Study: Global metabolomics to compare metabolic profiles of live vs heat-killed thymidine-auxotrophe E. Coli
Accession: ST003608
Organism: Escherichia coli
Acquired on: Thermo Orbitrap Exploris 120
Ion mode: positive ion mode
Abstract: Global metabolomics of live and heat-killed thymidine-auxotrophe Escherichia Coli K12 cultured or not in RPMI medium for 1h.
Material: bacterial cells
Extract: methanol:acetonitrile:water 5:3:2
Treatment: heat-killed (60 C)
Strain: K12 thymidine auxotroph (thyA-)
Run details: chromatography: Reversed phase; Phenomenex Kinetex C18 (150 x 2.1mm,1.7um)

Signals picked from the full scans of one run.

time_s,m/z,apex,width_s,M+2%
147,634.453,1.3e5,2,-
147,505.390,1.2e5,4,-
147,96.056,6.9e4,3,-
147,82.945,5.8e4,5,-
147,496.304,5.6e4,6,-
147,159.969,4.2e4,15,-
147,434.244,3.5e4,2,-
147,121.064,8.2e4,2,-
147,108.056,5.1e4,6,-
147,590.427,2.2e5,2,-
147,368.316,8.6e4,2,-
147,816.474,7.0e4,15,-
147,426.218,5.1e4,39,-
148,546.400,2.9e5,2,-
148,390.298,2.7e5,2,-
148,413.374,4.8e4,2,-
148,372.882,4.4e4,8,-
148,551.356,7.4e4,3,-
148,752.521,5.3e4,18,-
148,195.160,3.7e4,4,-
148,806.446,3.5e4,5,-
148,502.374,3.2e5,2,-
148,112.520,2.6e5,4,-
148,90.008,4.9e4,2,-
148,180.990,4.7e4,9,-
148,542.427,4.2e4,1,-
148,164.118,4.0e4,8,-
148,447.347,3.8e4,4,-
148,99.512,8.0e5,20,-
148,458.348,4.2e5,2,-
148,463.303,4.0e5,2,-
148,463.280,1.5e5,3,-
148,486.379,4.6e4,2,-
148,642.437,4.1e4,3,-
149,370.295,7.7e5,2,-
149,502.316,7.5e5,2,5
149,419.277,7.4e5,2,-
149,414.321,6.6e5,2,-
149,485.290,3.2e5,2,-
149,398.327,3.0e5,2,-
149,553.328,2.5e5,2,-
149,442.353,1.4e5,2,-
149,523.246,1.0e5,2,-
149,397.295,7.6e4,2,-
149,498.400,5.4e4,1,-
149,483.377,5.0e4,4,-
149,647.392,4.6e4,2,-
149,242.096,3.7e4,3,-
149,190.135,3.0e5,2,-
149,441.298,1.1e5,3,-
149,485.854,6.9e4,4,-
149,133.033,5.9e4,5,-
149,179.093,2.1e5,7,-
149,353.305,1.3e5,4,-
149,175.098,1.2e5,2,-
149,674.263,8.5e4,5,-
149,490.291,5.5e4,5,-
149,742.251,3.7e4,5,-
150,538.288,5.2e5,4,-
150,468.308,1.5e5,5,-
150,606.276,1.4e5,4,-
150,160.074,9.4e4,7,-
150,164.043,7.1e4,14,-
150,216.124,6.4e4,4,-
150,366.321,5.9e4,2,-
150,596.247,5.8e4,9,-
150,410.348,5.2e4,2,-
150,371.277,5.1e4,2,-
150,119.082,4.9e4,4,-
150,100.063,4.6e4,4,-
150,229.120,4.4e4,24,-
150,220.119,4.3e4,2,-
150,117.066,4.3e4,4,-
150,177.077,4.2e4,6,-
150,436.283,3.7e4,2,-
150,222.171,3.6e4,6,-
150,215.104,3.5e4,3,-
150,324.290,8.6e4,1,-
150,228.232,4.9e4,2,-
150,130.098,4.4e4,5,-
150,664.235,4.3e4,3,-
150,274.625,4.2e4,3,-
150,156.113,3.8e4,5,-
150,182.140,3.5e4,3,-
150,415.303,3.5e4,1,-
150,327.251,1.3e5,2,-
150,337.144,1.2e5,2,-
150,322.295,5.7e4,2,-
150,359.126,5.6e4,2,-
150,485.113,3.5e5,2,16
150,463.131,2.7e5,2,20
150,480.157,1.5e5,2,-
150,445.120,1.2e5,2,-
150,371.101,6.0e4,2,-
150,297.083,4.9e4,1,-
151,223.064,3.9e4,1,-
151,283.224,1.2e5,2,-
151,135.079,5.2e4,7,-
151,434.244,3.8e4,13,-
151,353.230,3.6e4,4,-
151,122.071,3.1e5,3,-
151,610.323,5.2e4,2,-
151,296.139,3.6e4,2,-
151,693.580,5.9e4,16,-
151,118.528,3.4e4,4,-
152,341.353,2.8e5,3,-
152,284.331,1.5e5,11,-
152,110.522,1.4e5,3,-
152,280.097,4.1e4,73,-
152,400.379,3.4e4,4,-
152,133.032,4.6e4,3,-
152,92.504,3.9e4,6,-
152,112.112,3.7e4,21,-
152,713.493,3.5e4,9,-
152,548.426,3.4e4,7,-
152,521.322,1.5e5,4,-
152,378.321,1.4e5,1,-
152,695.587,7.5e4,15,-
153,532.411,4.7e4,4,-
153,126.066,4.2e4,4,-
153,401.238,4.2e4,3,-
153,817.478,3.5e4,6,-
153,387.227,4.1e4,2,-
153,462.852,3.4e4,11,-
153,521.288,1.1e5,3,-
153,516.332,6.8e4,3,-
153,545.367,4.4e4,2,-
154,175.098,8.0e4,2,-
154,697.593,5.0e4,19,-
154,251.047,4.0e4,1,-
154,385.379,3.6e4,10,-
154,544.363,9.2e4,3,-
154,410.856,7.9e4,25,-
154,456.221,3.8e4,14,-
154,414.238,1.3e5,2,-
154,437.314,7.1e4,2,-
154,392.256,7.0e4,2,-
154,451.246,6.7e4,2,-
155,721.479,7.5e4,4,-
155,409.283,3.5e4,1,-
155,202.135,3.5e5,2,-
155,670.468,2.7e5,5,13
155,698.499,2.6e5,4,12
155,430.914,2.3e5,28,-
155,686.201,6.7e4,11,-
155,550.351,6.1e4,3,-
155,201.127,5.7e4,2,-
155,428.337,4.8e4,4,-
155,218.130,4.8e4,2,-
155,644.495,4.8e4,1,-
155,187.112,4.7e4,1,-
155,433.292,4.7e4,5,-
155,242.925,4.3e4,31,-
155,326.342,3.7e4,2,-
155,376.878,3.7e4,13,-
155,409.292,7.9e4,1,-
155,133.033,6.7e4,4,-
155,384.311,3.7e4,4,-
155,468.390,3.6e4,2,-
156,280.263,1.4e5,4,-
156,110.522,1.2e5,2,-
156,499.340,1.0e5,3,-
156,600.468,7.5e4,2,-
156,389.266,7.1e4,4,-
156,148.935,4.1e4,27,-
156,546.831,3.7e4,4,-
156,128.118,5.9e5,1,-
156,376.319,5.0e5,2,-
156,87.092,3.3e5,1,-
156,675.423,1.6e5,5,-
156,194.140,1.2e5,2,-
156,196.156,8.0e4,1,-
156,417.041,6.2e4,1,-
156,169.108,4.9e4,13,-
156,119.082,4.7e4,3,-
156,547.303,4.6e4,2,-
156,750.494,3.9e4,4,-
156,195.160,3.7e4,2,-
156,130.134,3.5e4,2,-
156,336.326,3.9e5,2,-
156,353.121,2.0e5,2,-
156,684.203,1.4e5,23,-
156,172.115,1.1e5,3,-
156,415.043,1.1e5,2,-
156,556.442,8.3e4,2,-
156,399.394,7.3e4,3,-
156,560.504,4.1e4,20,-
156,850.251,3.9e4,2,-
156,400.379,3.9e4,3,-
157,158.964,7.3e5,43,-
157,407.277,1.1e5,2,-
157,559.518,1.0e5,12,-
157,308.890,7.1e4,14,-
157,402.321,4.2e4,2,-
157,118.528,3.9e4,6,-
157,410.303,3.8e4,3,-
157,634.876,3.6e4,3,-
157,582.594,3.5e4,8,-
157,512.416,9.8e4,2,-
157,100.014,5.6e4,16,-
157,608.429,3.4e4,5,-
157,175.098,1.2e5,3,-
157,505.290,7.4e4,2,-
157,124.051,4.8e4,2,-
157,126.066,4.5e4,12,-
157,197.103,3.5e4,5,-
157,113.107,1.5e5,2,-
157,99.092,1.4e5,1,-
157,468.390,1.1e5,2,-
157,473.345,5.8e4,1,-
157,508.340,4.0e4,3,-
157,162.103,3.5e4,4,-
157,144.113,3.4e4,2,-
158,202.078,9.3e5,6,-
158,420.885,1.6e5,25,-
158,483.308,6.5e4,2,-
158,556.860,5.9e4,10,-
158,566.889,5.7e4,12,-
158,219.174,3.5e4,2,-
158,488.873,9.6e4,23,-
158,424.363,9.2e4,2,-
158,429.319,9.1e4,2,-
158,537.536,4.8e4,10,-
158,490.870,3.7e4,11,-
158,294.939,4.4e5,33,-
158,801.553,1.5e5,3,-
158,498.901,1.1e5,16,-
158,365.245,1.1e5,3,-
158,385.293,1.0e5,2,-
158,380.337,9.6e4,2,-
158,133.033,6.0e4,3,-
158,422.882,5.5e4,15,-
158,822.483,3.9e4,4,-
158,806.446,3.8e4,8,-
158,560.521,3.9e4,11,-
158,510.857,3.8e4,11,-
159,374.303,3.3e5,3,-
159,362.926,2.7e5,30,-
159,341.266,1.7e5,2,-
159,352.321,1.7e5,3,-
159,557.381,1.3e5,4,-
159,336.311,9.2e4,2,-
159,442.870,6.0e4,14,-
159,409.293,4.6e4,1,-
159,480.841,3.7e4,9,-
159,180.990,3.4e4,7,-
159,152.118,1.4e5,2,-
159,311.164,1.0e5,4,-
159,170.092,8.6e4,5,-
159,754.536,8.0e4,35,-
159,235.167,6.6e4,2,-
159,319.284,5.7e4,2,-
159,216.125,5.4e4,15,-
159,222.171,4.9e4,4,-
159,168.113,3.5e4,4,-
159,108.056,3.4e4,4,-
159,579.364,2.2e5,5,-
159,175.098,8.5e4,3,-
159,397.379,5.9e4,4,-
159,333.146,3.7e4,6,-
159,100.063,3.6e4,4,-
160,447.285,1.2e5,3,-
160,374.882,9.0e4,28,-
160,425.303,6.9e4,3,-
160,635.323,6.6e4,2,-
160,478.844,6.6e4,12,-
160,185.997,4.4e4,21,-
160,121.023,3.7e4,7,-
160,558.385,4.1e4,4,-
160,100.014,3.8e4,3,-
160,531.408,1.8e5,7,-
160,300.290,6.7e4,2,-
160,367.189,5.0e4,2,-
160,84.064,4.0e4,12,-
160,297.240,1.6e5,2,-
160,110.522,1.2e5,4,-
160,184.002,9.1e4,42,-
160,309.326,3.7e4,13,-
161,553.390,5.3e5,6,-
161,608.393,1.6e5,3,-
161,576.466,1.2e5,5,-
161,563.332,7.9e4,5,-
161,643.588,5.4e4,35,-
161,555.397,3.9e4,5,-
161,630.375,4.7e4,3,-
161,635.448,3.6e4,7,-
161,294.866,3.5e4,4,-
161,140.082,4.9e5,2,-
161,352.898,1.8e5,32,-
161,124.051,5.1e4,4,-
161,177.077,4.8e4,8,-
161,134.071,4.7e4,8,-
161,183.124,4.6e4,9,-
161,208.119,4.3e4,12,-
161,127.106,4.2e4,5,-
161,164.101,4.1e4,15,-
161,206.104,3.4e4,4,-
161,380.725,3.4e4,4,-
162,99.512,9.7e5,11,-
162,342.869,6.1e4,25,-
162,407.277,5.5e4,3,-
162,132.032,4.5e4,26,-
162,365.245,1.4e5,2,-
162,387.227,1.0e5,2,-
162,91.009,4.7e4,11,-
162,159.969,3.9e4,18,-
162,135.067,3.7e4,19,-
163,216.151,5.8e4,1,-
163,526.288,5.3e4,5,-
163,113.017,4.8e5,36,-
163,685.436,3.3e5,12,16
163,482.324,3.0e5,6,-
163,352.178,2.7e5,2,35
163,732.555,2.1e5,36,-
163,554.393,1.8e5,7,-
163,140.068,1.8e5,3,-
163,133.530,1.2e5,34,-
163,504.306,1.2e5,5,-
163,228.008,8.4e4,66,-
163,634.444,8.6e4,11,-
163,632.450,6.3e4,6,-
163,526.432,5.9e4,7,-
163,570.458,5.9e4,6,-
163,755.540,4.7e4,27,-
163,541.350,4.7e4,5,-
163,776.518,3.8e4,16,-
163,222.954,3.8e4,18,-
163,91.008,3.8e4,2,-
163,482.405,7.7e4,6,-
163,133.033,7.5e4,4,-
164,130.098,3.8e4,9,-
164,487.361,3.5e4,4,-
164,175.098,8.1e4,2,-
164,185.983,3.7e4,10,-
164,100.014,5.8e4,4,-
164,208.891,5.4e4,27,-
164,409.292,4.6e4,4,-
164,215.983,4.5e4,25,-
164,443.334,7.5e4,6,-
164,193.108,3.5e4,5,-
165,110.522,1.3e5,3,-
165,394.353,8.3e4,5,-
165,399.308,6.6e4,4,-
165,243.135,3.6e4,8,-
165,252.973,3.4e4,29,-
165,314.305,4.4e5,2,-
165,483.345,7.6e4,5,-
165,438.379,7.3e4,6,-
165,176.952,4.7e4,29,-
165,468.815,3.5e4,3,-
166,111.522,7.5e5,76,-
166,708.512,3.7e5,16,-
166,663.454,1.8e5,14,-
166,111.519,1.7e5,37,-
166,615.423,7.7e4,5,-
166,274.881,6.2e4,24,-
166,732.495,3.9e4,14,-
166,335.869,3.5e4,8,-
166,637.406,1.7e5,6,-
166,174.957,1.6e5,25,-
166,505.327,1.3e5,4,-
166,298.862,5.6e4,25,-
166,108.518,5.5e4,16,-
166,344.866,5.0e4,24,-
166,425.288,4.8e4,2,-
166,583.578,4.0e4,6,-
166,500.828,3.5e4,5,-
166,202.078,9.0e5,4,-
166,207.018,4.4e5,81,-
166,133.033,4.7e4,1,-
166,139.123,3.6e4,6,-
166,117.066,3.5e4,4,-
166,709.515,1.7e5,16,-
166,731.492,8.6e4,9,-
166,388.851,4.2e4,31,-
166,178.991,3.6e4,20,-
167,216.923,7.2e5,37,-
167,218.920,2.4e5,36,-
167,680.481,2.1e5,15,14
167,306.895,1.9e5,33,-
167,296.866,1.0e5,26,-
167,469.329,7.3e4,4,-
167,621.374,7.2e4,4,-
167,119.528,7.0e4,16,-
167,350.326,5.7e4,6,-
167,412.853,5.2e4,27,-
167,92.503,4.6e4,23,-
167,91.009,4.5e4,17,-
167,220.866,4.5e4,28,-
167,480.841,4.4e4,8,-
167,554.176,9.1e5,2,24
167,559.132,5.5e5,2,27
167,112.520,3.0e5,42,-
167,371.101,2.4e5,2,15
167,537.150,7.8e4,2,-
167,354.895,6.2e4,25,-
167,519.139,5.4e4,2,-
167,698.521,4.6e4,5,-
167,97.515,3.5e4,10,-
167,582.208,1.8e5,2,28
